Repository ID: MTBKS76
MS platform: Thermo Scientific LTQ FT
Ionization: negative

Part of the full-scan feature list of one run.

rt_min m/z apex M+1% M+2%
34.25 767.315 5.5e3 74 -
34.25 687.316 4.5e3 60 -
34.25 737.324 4.3e3 43 -
34.25 821.307 3.8e3 63 -
34.25 820.303 3.2e3 71 -
34.25 710.319 2.2e3 95 -
34.25 767.279 1.9e3 - -
34.29 266.965 1.1e4 - -
34.29 752.310 5.2e3 71 -
34.33 718.316 1.7e4 68 -
34.33 1459.625 1.6e4 52 18
34.33 1376.640 4.5e3 - -
34.33 806.297 3.3e3 61 -
34.33 723.289 3.2e3 - -
34.33 1094.540 2.5e3 - -
34.33 222.765 2.0e3 - -
34.33 265.971 1.8e3 - -
34.37 728.388 3.8e3 - -
34.44 1375.642 3.2e3 - -
34.49 1095.526 3.2e3 - -
34.49 478.061 2.9e3 - -
34.49 511.182 1.9e3 - -
34.52 1090.548 1.6e4 58 -
34.52 1240.602 5.0e3 66 -
34.52 384.079 3.1e3 - -
34.52 1158.535 2.3e3 - -
34.52 422.925 2.3e3 - -
34.56 497.166 2.5e3 - -
34.64 735.213 2.9e3 - -
34.64 1387.590 2.5e3 - -
34.67 1379.576 1.6e4 67 87
34.67 804.290 1.4e4 55 -
34.67 719.825 1.0e4 - -
34.67 1049.293 6.0e3 - -
34.67 1383.597 5.9e3 - -
34.67 944.320 5.8e3 - -
34.67 892.270 5.3e3 - -
34.67 1413.612 3.4e3 - -
34.67 242.944 3.2e3 - -
34.67 283.061 3.0e3 - -
34.67 455.192 2.5e3 - -
34.67 426.134 2.4e3 - -
34.67 836.362 2.4e3 - -
34.67 180.973 2.3e3 - -
34.71 751.302 1.6e4 76 -
34.71 386.125 1.2e4 - -
34.71 694.305 8.1e3 - -
34.71 1447.580 7.0e3 47 76
34.71 712.294 6.6e3 - -
34.71 1425.544 5.9e3 - -
34.71 1423.543 4.8e3 - -
34.71 838.285 4.7e3 91 -
34.71 1248.562 4.0e3 87 -
34.71 872.279 3.9e3 - -
34.71 174.956 2.2e3 - -
34.74 929.368 6.2e3 88 -
34.74 785.295 4.2e3 61 -
34.74 1475.593 2.8e3 - -
34.74 865.372 2.6e3 - -
34.74 712.262 2.5e3 - -
34.74 289.950 1.9e3 - -
34.78 1257.577 1.7e4 71 -
34.78 162.954 6.8e3 - -
34.78 1433.543 5.6e3 66 -
34.78 1051.293 4.4e3 - -
34.78 1384.600 3.9e3 49 -
34.78 290.944 2.5e3 - -
34.88 949.300 8.0e3 49 -
34.88 735.089 6.9e3 43 71
34.88 537.102 6.0e3 - -
34.88 930.374 5.1e3 113 -
34.88 1035.466 2.3e3 - -
34.91 583.107 9.9e3 - -
34.91 353.088 9.5e3 - -
34.91 551.096 3.4e3 - -
34.91 864.230 2.6e3 - -
34.91 577.042 2.1e3 - -
34.95 737.325 4.4e3 - -
34.98 695.314 3.6e3 - -
35.02 713.304 2.4e3 - -
35.06 304.113 2.6e3 - -
35.10 322.123 2.0e3 - -
35.14 661.309 1.5e4 32 -
35.14 615.304 3.5e3 - -
35.14 729.297 2.7e3 - -
35.18 438.932 7.5e3 - -
35.18 1343.618 7.4e3 66 -
35.18 349.106 5.6e3 - -
35.18 501.199 3.4e3 - -
35.18 751.305 2.8e3 - -
35.18 1092.529 1.9e3 - -
35.18 406.062 1.8e3 - -
35.22 1389.623 1.7e4 76 -
35.22 717.310 1.1e4 72 -
35.22 455.193 5.6e3 - -
35.22 523.181 4.2e3 - -
35.22 675.164 4.2e3 25 56
35.22 221.067 2.0e3 - -
35.26 907.291 3.7e3 - -
35.30 539.214 6.9e3 - -
